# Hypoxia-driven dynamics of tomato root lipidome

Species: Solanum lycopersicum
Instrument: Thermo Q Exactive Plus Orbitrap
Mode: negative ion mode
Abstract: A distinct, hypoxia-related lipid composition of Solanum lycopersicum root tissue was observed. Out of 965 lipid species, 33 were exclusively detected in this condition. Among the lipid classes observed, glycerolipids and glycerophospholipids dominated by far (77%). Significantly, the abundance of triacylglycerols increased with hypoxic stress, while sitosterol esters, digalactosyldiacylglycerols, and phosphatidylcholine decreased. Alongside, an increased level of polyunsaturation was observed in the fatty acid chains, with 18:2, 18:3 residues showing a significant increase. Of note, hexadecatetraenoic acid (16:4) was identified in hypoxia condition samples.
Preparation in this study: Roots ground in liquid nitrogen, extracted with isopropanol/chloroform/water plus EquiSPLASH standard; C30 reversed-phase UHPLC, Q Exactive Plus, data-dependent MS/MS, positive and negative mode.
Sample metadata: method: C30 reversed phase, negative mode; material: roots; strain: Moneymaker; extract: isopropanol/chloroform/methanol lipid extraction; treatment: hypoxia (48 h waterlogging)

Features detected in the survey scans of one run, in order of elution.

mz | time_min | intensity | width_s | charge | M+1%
213.9102 | 10.96 | 3.1e5 | 50 | - | -
115.8791 | 10.96 | 1.8e5 | 45 | - | -
112.9454 | 10.96 | 1.6e5 | 52 | - | -
158.9097 | 10.96 | 1.3e5 | 38 | - | -
116.8864 | 10.96 | 9.5e4 | 46 | - | -
144.8660 | 10.96 | 9.3e4 | 38 | - | -
332.8268 | 10.96 | 7.5e4 | 35 | - | -
335.9124 | 10.96 | 5.8e4 | 34 | - | -
226.9782 | 10.99 | 3.3e5 | 41 | - | -
112.9884 | 10.99 | 1.8e5 | 197 | - | -
115.9237 | 10.99 | 1.7e5 | 42 | - | -
722.4773 | 10.99 | 1.7e5 | 16 | 1 | 53
752.5242 | 10.99 | 1.2e5 | 10 | 1 | 51
160.8916 | 10.99 | 9.6e4 | 37 | - | -
144.9284 | 10.99 | 9.4e4 | 16 | - | -
158.9815 | 11.01 | 1.7e5 | 19 | - | -
113.0240 | 11.01 | 1.5e5 | 8 | - | -
176.9125 | 11.01 | 1.3e5 | 10 | - | -
132.9275 | 11.01 | 6.8e4 | 26 | - | -
158.9833 | 11.01 | 6.0e4 | 18 | - | -
130.9278 | 11.04 | 4.9e5 | 16 | - | -
117.9237 | 11.04 | 2.2e5 | 26 | - | -
717.4718 | 11.04 | 1.9e5 | 11 | 1 | 46
158.9676 | 11.04 | 1.5e5 | 48 | - | -
160.9901 | 11.04 | 1.3e5 | 109 | - | -
242.9057 | 11.04 | 1.2e5 | 50 | - | -
116.9238 | 11.04 | 1.1e5 | 54 | - | -
156.8939 | 11.04 | 1.0e5 | 138 | - | -
197.8560 | 11.04 | 8.9e4 | 41 | - | -
260.9053 | 11.04 | 5.8e4 | 11 | - | -
287.9038 | 11.04 | 5.7e4 | 40 | - | -
228.8536 | 11.07 | 9.0e4 | 10 | - | -
401.8809 | 11.07 | 7.7e4 | 34 | - | -
815.4990 | 11.09 | 3.4e5 | 19 | 1 | 58
274.8960 | 11.09 | 1.6e5 | 51 | - | -
159.0407 | 11.09 | 1.3e5 | 50 | - | -
564.4035 | 11.09 | 1.2e5 | 11 | 1 | 23
667.4352 | 11.09 | 8.5e4 | 16 | 1 | 34
725.5214 | 11.09 | 6.9e4 | 13 | - | -
957.5796 | 11.09 | 5.5e4 | 18 | - | -
684.4612 | 11.12 | 2.5e5 | 16 | 1 | 51
841.5141 | 11.12 | 1.8e5 | 10 | 1 | 51
115.9158 | 11.12 | 1.8e5 | 46 | - | -
115.9593 | 11.12 | 1.6e5 | 8 | - | -
456.2188 | 11.12 | 1.5e5 | 11 | - | -
744.5271 | 11.12 | 1.3e5 | 21 | 1 | 64
112.9460 | 11.12 | 1.3e5 | 15 | - | -
411.2210 | 11.12 | 1.1e5 | 11 | - | -
696.4610 | 11.12 | 6.7e4 | 22 | - | -
112.9978 | 11.12 | 5.8e4 | 25 | - | -
118.9256 | 11.15 | 3.4e5 | 10 | - | -
113.0229 | 11.15 | 1.9e5 | 16 | - | -
526.4480 | 11.15 | 1.3e5 | 14 | 1 | 41
784.5139 | 11.15 | 1.0e5 | 14 | - | -
794.4975 | 11.15 | 1.0e5 | 14 | 1 | 42
483.1956 | 11.15 | 6.5e4 | 9 | - | -
594.4353 | 11.15 | 5.7e4 | 13 | - | -
652.4564 | 11.17 | 5.7e5 | 15 | 1 | 44
920.5960 | 11.17 | 3.3e5 | 19 | 1 | 64
776.5536 | 11.17 | 2.2e5 | 22 | 1 | 45
819.5023 | 11.17 | 1.8e5 | 9 | 1 | 52
112.9802 | 11.17 | 1.6e5 | 26 | - | -
437.2059 | 11.17 | 9.3e4 | 44 | - | -
551.1991 | 11.17 | 6.7e4 | 29 | - | -
623.4529 | 11.17 | 6.3e4 | 15 | 1 | 43
788.5361 | 11.20 | 1.1e5 | 18 | - | -
741.4716 | 11.23 | 1.3e5 | 17 | 1 | 45
113.9249 | 11.29 | 4.6e5 | 4 | - | -
973.4746 | 11.29 | 8.6e4 | 18 | - | -
710.4772 | 11.31 | 1.9e5 | 32 | 1 | 44
887.5140 | 11.33 | 2.0e5 | 15 | - | -
113.9249 | 11.38 | 4.5e5 | 4 | - | -
974.4753 | 11.38 | 6.2e4 | 12 | 1 | 38
764.5303 | 11.38 | 5.9e4 | 17 | - | -
636.4250 | 11.43 | 1.3e5 | 11 | 1 | 34
313.0785 | 11.43 | 9.4e4 | 8 | - | -
223.0280 | 11.43 | 7.5e4 | 6 | - | -
165.0398 | 11.43 | 5.7e4 | 6 | - | -
933.5042 | 11.45 | 2.5e5 | 6 | 1 | 66
239.0594 | 11.45 | 2.1e5 | 9 | - | -
888.5174 | 11.45 | 1.3e5 | 12 | - | -
740.4594 | 11.47 | 5.7e4 | 21 | - | -
575.4352 | 11.49 | 1.4e5 | 10 | 1 | 31
113.0231 | 11.52 | 2.0e5 | 7 | - | -
115.9593 | 11.52 | 1.3e5 | 23 | - | -
112.9802 | 11.54 | 1.6e5 | 27 | - | -
739.4564 | 11.54 | 1.2e5 | 16 | - | -
655.4349 | 11.54 | 9.6e4 | 22 | 1 | 37
799.5327 | 11.54 | 8.8e4 | 19 | - | -
116.9678 | 11.54 | 6.6e4 | 23 | - | -
201.8584 | 11.57 | 1.8e5 | 13 | - | -
158.9808 | 11.57 | 1.2e5 | 16 | - | -
274.8959 | 11.57 | 1.0e5 | 8 | - | -
336.8557 | 11.57 | 9.7e4 | 21 | - | -
198.8637 | 11.57 | 9.6e4 | 19 | - | -
210.9159 | 11.57 | 8.5e4 | 22 | - | -
908.4392 | 11.57 | 6.2e4 | 5 | - | -
756.4824 | 11.60 | 2.9e5 | 10 | 1 | 41
199.8504 | 11.60 | 2.7e5 | 19 | - | -
226.9781 | 11.60 | 2.1e5 | 11 | - | -
303.8986 | 11.60 | 2.0e5 | 18 | 1 | 23
213.9102 | 11.60 | 1.7e5 | 19 | - | -
782.4981 | 11.60 | 1.6e5 | 8 | - | -
256.9063 | 11.60 | 1.6e5 | 19 | 1 | 30
112.9453 | 11.60 | 1.5e5 | 13 | - | -
115.9150 | 11.60 | 1.3e5 | 26 | - | -
342.8550 | 11.60 | 1.3e5 | 19 | - | -
334.8550 | 11.60 | 9.5e4 | 13 | - | -
260.8990 | 11.60 | 8.9e4 | 13 | - | -
417.8760 | 11.60 | 8.9e4 | 18 | 1 | 31
116.9237 | 11.60 | 8.7e4 | 16 | - | -
116.8859 | 11.60 | 7.8e4 | 13 | - | -
200.8507 | 11.60 | 7.7e4 | 13 | - | -
765.4727 | 11.60 | 6.9e4 | 10 | 1 | 39
792.5356 | 11.60 | 5.9e4 | 18 | - | -
242.9057 | 11.60 | 5.8e4 | 10 | - | -
160.9345 | 11.62 | 9.2e4 | 19 | - | -
696.4601 | 11.62 | 8.5e4 | 17 | - | -
643.1788 | 11.65 | 2.8e5 | 58 | 1 | 46
819.5008 | 11.65 | 2.6e5 | 10 | 1 | 53
146.9222 | 11.68 | 3.6e5 | 16 | 1 | 6
714.5085 | 11.68 | 1.6e5 | 16 | 1 | 47
740.5253 | 11.68 | 9.5e4 | 14 | 1 | 70
765.5167 | 11.68 | 8.8e4 | 17 | 1 | 49
573.4191 | 11.68 | 6.1e4 | 6 | - | -
561.4197 | 11.73 | 1.7e5 | 8 | 1 | 41
602.4802 | 11.73 | 1.0e5 | 8 | 1 | 37
588.4676 | 11.73 | 6.3e4 | 8 | - | -
369.3376 | 11.78 | 6.4e5 | 13 | 1 | 20
812.5454 | 11.78 | 2.2e5 | 19 | 1 | 57
791.5316 | 11.78 | 1.4e5 | 8 | - | -
818.5563 | 11.78 | 7.5e4 | 18 | 1 | 46
698.4771 | 11.81 | 5.1e5 | 18 | 1 | 38
885.4222 | 11.84 | 1.1e5 | 16 | 1 | 54
836.4178 | 11.84 | 8.7e4 | 14 | 1 | 51
146.9210 | 11.86 | 3.0e5 | 37 | - | -
116.8870 | 11.86 | 5.6e4 | 30 | - | -
731.4868 | 11.89 | 1.5e5 | 26 | 1 | 44
100.9245 | 11.92 | 5.0e5 | 11 | - | -
774.5295 | 11.92 | 4.3e5 | 16 | 1 | 63
769.5030 | 11.92 | 3.8e5 | 8 | 1 | 51
113.0234 | 11.92 | 1.5e5 | 8 | - | -
843.4127 | 11.92 | 6.3e4 | 6 | - | -
829.5137 | 11.94 | 1.0e5 | 10 | 1 | 42
848.4390 | 11.94 | 6.9e4 | 16 | - | -
660.4618 | 11.94 | 5.6e4 | 13 | - | -
160.9783 | 11.97 | 3.8e5 | 58 | 1 | 12
740.4877 | 11.97 | 2.6e5 | 10 | 1 | 50
134.9206 | 11.97 | 2.4e5 | 35 | - | -
152.0342 | 11.97 | 8.5e4 | 85 | - | -
294.1795 | 11.97 | 7.9e4 | 76 | - | -
112.9463 | 11.97 | 6.4e4 | 13 | - | -
866.4280 | 11.97 | 6.3e4 | 6 | - | -
750.5125 | 11.97 | 6.2e4 | 16 | - | -
158.9674 | 12.00 | 2.1e5 | 18 | - | -
115.9151 | 12.00 | 1.8e5 | 35 | - | -
144.9587 | 12.00 | 1.2e5 | 58 | - | -
115.9405 | 12.00 | 1.1e5 | 32 | - | -
384.2628 | 12.00 | 8.8e4 | 37 | - | -
134.8934 | 12.02 | 5.9e5 | 34 | - | -
130.9278 | 12.02 | 4.5e5 | 43 | - | -
597.1890 | 12.02 | 2.2e5 | 35 | 1 | 43
158.9088 | 12.02 | 1.9e5 | 19 | - | -
112.9803 | 12.02 | 1.1e5 | 29 | - | -
144.9162 | 12.02 | 8.2e4 | 24 | - | -
142.9795 | 12.02 | 6.6e4 | 38 | - | -
630.1287 | 12.02 | 6.6e4 | 30 | - | -
838.5610 | 12.05 | 4.7e5 | 13 | 1 | 53
754.5034 | 12.05 | 3.0e5 | 8 | 1 | 41
437.2057 | 12.05 | 1.2e5 | 37 | - | -
144.9791 | 12.05 | 7.0e4 | 18 | - | -
113.0230 | 12.08 | 2.0e5 | 39 | - | -
115.9599 | 12.08 | 1.8e5 | 24 | - | -
483.1959 | 12.08 | 1.7e5 | 21 | - | -
116.9680 | 12.08 | 9.4e4 | 29 | - | -
146.9380 | 12.08 | 9.1e4 | 26 | - | -
193.9309 | 12.08 | 6.3e4 | 38 | - | -
165.0183 | 12.08 | 5.8e4 | 45 | - | -
812.4615 | 12.08 | 5.5e4 | 18 | - | -
102.9306 | 12.10 | 2.7e5 | 37 | - | -
136.8905 | 12.10 | 2.6e5 | 32 | - | -
158.9113 | 12.10 | 1.1e5 | 19 | - | -
191.0278 | 12.10 | 6.0e4 | 35 | - | -
858.4681 | 12.13 | 4.2e5 | 10 | 1 | 53
870.5262 | 12.13 | 2.2e5 | 19 | 1 | 55
748.5140 | 12.13 | 1.9e5 | 18 | 1 | 34
815.4610 | 12.13 | 1.2e5 | 16 | 1 | 63
776.5364 | 12.13 | 1.1e5 | 19 | - | -
427.3431 | 12.13 | 1.1e5 | 6 | - | -
747.5029 | 12.13 | 5.5e4 | 18 | - | -
158.9681 | 12.16 | 2.0e5 | 40 | - | -
642.4779 | 12.16 | 8.0e4 | 11 | - | -
159.9817 | 12.16 | 7.2e4 | 58 | - | -
112.9976 | 12.16 | 7.0e4 | 21 | - | -
132.9714 | 12.16 | 5.7e4 | 37 | - | -
783.5994 | 12.16 | 5.5e4 | 11 | - | -
117.9238 | 12.18 | 2.3e5 | 35 | - | -
112.9802 | 12.18 | 1.2e5 | 34 | - | -
484.1982 | 12.18 | 7.3e4 | 21 | - | -
118.9351 | 12.21 | 2.1e5 | 58 | - | -
115.9160 | 12.21 | 1.7e5 | 16 | - | -
118.9315 | 12.21 | 1.4e5 | 40 | - | -
134.9265 | 12.21 | 1.1e5 | 32 | - | -
143.0339 | 12.21 | 9.0e4 | 169 | - | -
583.1370 | 12.21 | 8.8e4 | 19 | - | -
161.9176 | 12.21 | 5.9e4 | 32 | - | -
730.5038 | 12.21 | 5.5e4 | 18 | - | -
724.4931 | 12.24 | 3.3e5 | 11 | 1 | 48
160.9174 | 12.24 | 2.9e5 | 34 | - | -
119.9230 | 12.24 | 1.5e5 | 18 | - | -
116.9238 | 12.24 | 1.3e5 | 34 | - | -
112.9978 | 12.24 | 7.1e4 | 27 | - | -
551.1992 | 12.24 | 6.9e4 | 18 | 1 | 42
230.9865 | 12.24 | 6.4e4 | 13 | - | -
341.8575 | 12.26 | 1.2e5 | 18 | - | -
780.5416 | 12.26 | 8.9e4 | 10 | 1 | 37
407.1690 | 12.26 | 8.6e4 | 21 | - | -
228.9938 | 12.26 | 8.6e4 | 21 | - | -
808.5128 | 12.26 | 6.1e4 | 14 | - | -
244.8486 | 12.26 | 6.0e4 | 13 | - | -
307.9045 | 12.26 | 5.8e4 | 14 | - | -
132.9275 | 12.26 | 5.5e4 | 16 | - | -
795.5304 | 12.26 | 5.5e4 | 16 | - | -
100.9246 | 12.29 | 5.7e5 | 22 | - | -
228.9056 | 12.29 | 1.1e5 | 14 | - | -
144.9165 | 12.29 | 1.0e5 | 21 | - | -
202.8568 | 12.29 | 1.0e5 | 10 | - | -
189.9204 | 12.32 | 6.7e5 | 35 | - | -
259.9008 | 12.32 | 6.6e5 | 13 | - | -
199.8504 | 12.32 | 6.4e5 | 13 | - | -
145.9301 | 12.32 | 5.4e5 | 35 | - | -
303.8987 | 12.32 | 4.5e5 | 11 | 1 | 28
201.8585 | 12.32 | 3.6e5 | 13 | - | -
226.9782 | 12.32 | 3.6e5 | 13 | - | -
256.9064 | 12.32 | 3.2e5 | 13 | 1 | 29
134.9206 | 12.32 | 2.8e5 | 19 | - | -
131.9145 | 12.32 | 2.8e5 | 35 | 1 | 17
796.5129 | 12.32 | 2.7e5 | 10 | 1 | 40
213.9103 | 12.32 | 2.7e5 | 14 | - | -
198.8638 | 12.32 | 2.1e5 | 13 | - | -
336.8558 | 12.32 | 2.1e5 | 14 | - | -
112.9801 | 12.32 | 1.9e5 | 22 | - | -
112.9449 | 12.32 | 1.7e5 | 21 | - | -
274.8960 | 12.32 | 1.6e5 | 13 | - | -
260.8991 | 12.32 | 1.6e5 | 13 | - | -
128.9273 | 12.32 | 1.6e5 | 37 | - | -
101.9400 | 12.32 | 1.6e5 | 32 | - | -
334.8549 | 12.32 | 1.6e5 | 13 | - | -
112.9875 | 12.32 | 1.5e5 | 21 | - | -
770.4979 | 12.32 | 1.5e5 | 13 | 1 | 46
330.8571 | 12.32 | 1.4e5 | 14 | - | -
242.9058 | 12.32 | 1.3e5 | 13 | - | -
160.9901 | 12.32 | 1.3e5 | 34 | - | -
157.9000 | 12.32 | 1.3e5 | 18 | - | -
159.8929 | 12.32 | 1.2e5 | 19 | - | -
135.8936 | 12.32 | 1.1e5 | 32 | - | -
160.9346 | 12.32 | 1.1e5 | 16 | - | -
338.8578 | 12.32 | 8.7e4 | 13 | - | -
228.8536 | 12.32 | 8.4e4 | 11 | - | -
190.9205 | 12.32 | 8.1e4 | 34 | - | -
615.5038 | 12.32 | 7.5e4 | 13 | - | -
340.8596 | 12.32 | 5.8e4 | 19 | - | -
417.8762 | 12.34 | 2.6e5 | 11 | 1 | 42
115.8795 | 12.34 | 1.6e5 | 14 | - | -
101.9227 | 12.34 | 1.6e5 | 35 | - | -
162.8925 | 12.34 | 1.3e5 | 24 | - | -
210.9160 | 12.34 | 1.3e5 | 14 | - | -
200.8507 | 12.34 | 1.3e5 | 13 | - | -
333.8562 | 12.34 | 1.2e5 | 16 | - | -
629.1266 | 12.34 | 1.1e5 | 37 | - | -
116.9315 | 12.34 | 1.1e5 | 60 | - | -
158.9690 | 12.34 | 1.0e5 | 8 | - | -
214.9089 | 12.34 | 8.3e4 | 16 | - | -
666.4721 | 12.34 | 7.8e4 | 11 | 1 | 35
332.8552 | 12.34 | 7.7e4 | 11 | - | -
728.5261 | 12.34 | 7.6e4 | 10 | 1 | 54
261.9141 | 12.34 | 7.1e4 | 14 | - | -
180.9726 | 12.34 | 6.9e4 | 43 | - | -
116.9212 | 12.34 | 6.7e4 | 35 | - | -
754.5388 | 12.34 | 5.7e4 | 18 | - | -
197.8560 | 12.34 | 5.6e4 | 11 | - | -
293.8700 | 12.34 | 5.5e4 | 13 | - | -
342.8551 | 12.37 | 1.7e5 | 16 | - | -
158.9816 | 12.37 | 1.5e5 | 16 | - | -
115.9604 | 12.37 | 1.5e5 | 6 | - | -
115.9243 | 12.37 | 1.3e5 | 14 | - | -
159.0404 | 12.37 | 1.3e5 | 6 | - | -
335.8562 | 12.37 | 8.1e4 | 13 | - | -
578.4191 | 12.37 | 7.9e4 | 14 | 1 | 57
144.9795 | 12.37 | 7.7e4 | 22 | - | -
144.9298 | 12.37 | 7.6e4 | 19 | - | -
113.0236 | 12.40 | 2.2e5 | 6 | - | -
750.5074 | 12.40 | 1.7e5 | 13 | 1 | 54
693.4730 | 12.40 | 8.5e4 | 11 | - | -
728.4784 | 12.40 | 8.1e4 | 13 | 1 | 46
176.9124 | 12.40 | 6.8e4 | 32 | - | -
158.9837 | 12.40 | 6.3e4 | 13 | - | -
817.5147 | 12.42 | 4.0e5 | 18 | 1 | 58
705.4718 | 12.42 | 7.4e4 | 18 | - | -
643.4415 | 12.42 | 5.8e4 | 8 | - | -
614.5006 | 12.45 | 9.2e4 | 8 | - | -
112.9810 | 12.45 | 9.1e4 | 7 | - | -
682.4883 | 12.45 | 7.3e4 | 14 | - | -
602.4827 | 12.45 | 6.3e4 | 8 | - | -
790.5517 | 12.48 | 1.6e5 | 17 | 1 | 27
757.5030 | 12.62 | 5.6e5 | 17 | 1 | 47
766.5416 | 12.65 | 8.9e4 | 6 | - | -
754.5039 | 12.65 | 6.7e4 | 14 | 1 | 43
975.4909 | 12.65 | 8.8e4 | 17 | 1 | 86
690.5084 | 12.69 | 6.1e4 | 17 | - | -
719.4876 | 12.70 | 3.0e5 | 17 | 1 | 47
115.9150 | 12.70 | 5.8e4 | 10 | - | -
889.5305 | 12.73 | 1.2e5 | 9 | 1 | 49
742.5481 | 12.75 | 6.7e5 | 10 | 1 | 44
985.6109 | 12.75 | 6.1e5 | 9 | 1 | 55
935.5199 | 12.75 | 1.5e5 | 9 | 1 | 55
947.5953 | 12.75 | 8.1e4 | 8 | 1 | 54
959.5953 | 12.78 | 6.7e5 | 9 | 1 | 54
146.9224 | 12.78 | 3.4e5 | 76 | - | -
100.9245 | 12.78 | 2.4e5 | 7 | - | -
856.5258 | 12.78 | 1.3e5 | 8 | - | -
578.4196 | 12.78 | 1.1e5 | 11 | 1 | 46
772.5171 | 12.78 | 9.2e4 | 11 | 1 | 54
741.4722 | 12.84 | 2.0e5 | 20 | 1 | 46
859.5345 | 12.84 | 1.8e5 | 13 | 1 | 56
112.9452 | 12.84 | 1.4e5 | 20 | - | -
158.9673 | 12.84 | 1.1e5 | 17 | - | -
115.9151 | 12.84 | 1.1e5 | 19 | - | -
158.9811 | 12.84 | 1.0e5 | 15 | - | -
715.4564 | 12.84 | 1.0e5 | 19 | 1 | 48
767.4886 | 12.84 | 8.6e4 | 8 | 1 | 45
758.4983 | 12.86 | 5.0e5 | 10 | 1 | 47
814.5612 | 12.86 | 1.5e5 | 11 | 1 | 53
657.4508 | 12.86 | 1.2e5 | 18 | 1 | 37
112.9810 | 12.86 | 1.1e5 | 21 | - | -
158.9087 | 12.86 | 9.8e4 | 13 | - | -
437.2058 | 12.86 | 7.6e4 | 13 | - | -
497.3464 | 12.86 | 5.7e4 | 11 | - | -
726.5509 | 12.89 | 2.1e5 | 13 | 1 | 46
840.5460 | 12.89 | 1.8e5 | 15 | 1 | 50
597.1890 | 12.89 | 9.7e4 | 11 | 1 | 33
115.9607 | 12.89 | 8.1e4 | 16 | - | -
407.1692 | 12.89 | 5.7e4 | 11 | - | -
872.4837 | 12.89 | 5.5e4 | 10 | - | -
730.5038 | 12.89 | 5.5e4 | 11 | 1 | 46
100.9245 | 12.92 | 3.5e5 | 14 | - | -
767.5322 | 12.92 | 2.8e5 | 11 | 1 | 40
790.5517 | 12.92 | 1.6e5 | 13 | - | -
112.9802 | 12.92 | 1.6e5 | 21 | - | -
158.9677 | 12.92 | 1.3e5 | 14 | - | -
158.9679 | 12.92 | 1.2e5 | 46 | - | -
112.9978 | 12.92 | 7.4e4 | 40 | - | -
256.9064 | 12.92 | 6.8e4 | 16 | - | -
303.8987 | 12.92 | 6.1e4 | 16 | - | -
200.8583 | 12.94 | 3.9e5 | 16 | - | -
130.9278 | 12.94 | 2.7e5 | 32 | - | -
643.1789 | 12.94 | 1.8e5 | 13 | 1 | 53
159.0386 | 12.94 | 1.2e5 | 10 | - | -
201.8585 | 12.94 | 1.0e5 | 14 | - | -
199.8505 | 12.94 | 8.7e4 | 16 | 1 | 24
342.8551 | 12.94 | 8.3e4 | 19 | - | -
213.9104 | 12.94 | 7.8e4 | 23 | - | -
334.8552 | 12.94 | 6.0e4 | 14 | - | -
210.9160 | 12.94 | 5.6e4 | 13 | - | -
259.9007 | 12.97 | 1.5e5 | 19 | - | -
429.3587 | 12.97 | 1.4e5 | 13 | 1 | 22
336.8557 | 12.97 | 7.7e4 | 11 | - | -
483.2786 | 12.97 | 6.8e4 | 11 | - | -
165.0400 | 13.00 | 9.6e4 | 8 | - | -
134.8935 | 13.02 | 5.0e5 | 24 | - | -
313.0787 | 13.02 | 1.5e5 | 8 | - | -
239.0596 | 13.02 | 1.1e5 | 11 | - | -
839.4355 | 13.05 | 8.0e4 | 16 | - | -
136.8905 | 13.08 | 1.7e5 | 19 | - | -
604.4952 | 13.08 | 1.7e5 | 11 | 1 | 38
830.5698 | 13.08 | 1.0e5 | 21 | - | -
748.5121 | 13.10 | 1.1e5 | 19 | 1 | 29
561.5233 | 13.13 | 1.3e5 | 13 | 1 | 46
707.4870 | 13.13 | 1.1e5 | 9 | - | -
886.4391 | 13.13 | 6.4e4 | 17 | - | -
838.4344 | 13.16 | 1.1e5 | 16 | - | -
831.5304 | 13.16 | 1.1e5 | 8 | 1 | 44
887.4385 | 13.16 | 1.0e5 | 17 | 1 | 61
577.4475 | 13.16 | 8.6e4 | 13 | - | -
852.5763 | 13.16 | 8.3e4 | 14 | 1 | 50
760.5582 | 13.18 | 1.5e5 | 9 | 1 | 43
845.4283 | 13.18 | 1.4e5 | 17 | 1 | 73
384.2629 | 13.21 | 8.4e4 | 63 | - | -
842.4283 | 13.21 | 6.1e4 | 8 | 1 | 61
133.9224 | 13.23 | 4.4e5 | 13 | - | -
598.5058 | 13.26 | 3.7e5 | 14 | 1 | 43
767.5318 | 13.26 | 1.1e5 | 8 | - | -
781.6323 | 13.26 | 7.8e4 | 11 | - | -
752.5359 | 13.26 | 6.3e4 | 11 | - | -
595.4220 | 13.29 | 2.2e5 | 16 | 1 | 39
666.4932 | 13.29 | 1.7e5 | 8 | 1 | 40
405.3376 | 13.31 | 6.5e5 | 11 | 1 | 29
146.9223 | 13.31 | 3.1e5 | 24 | - | -
145.0495 | 13.31 | 2.9e5 | 59 | - | -
771.5188 | 13.31 | 1.3e5 | 13 | - | -
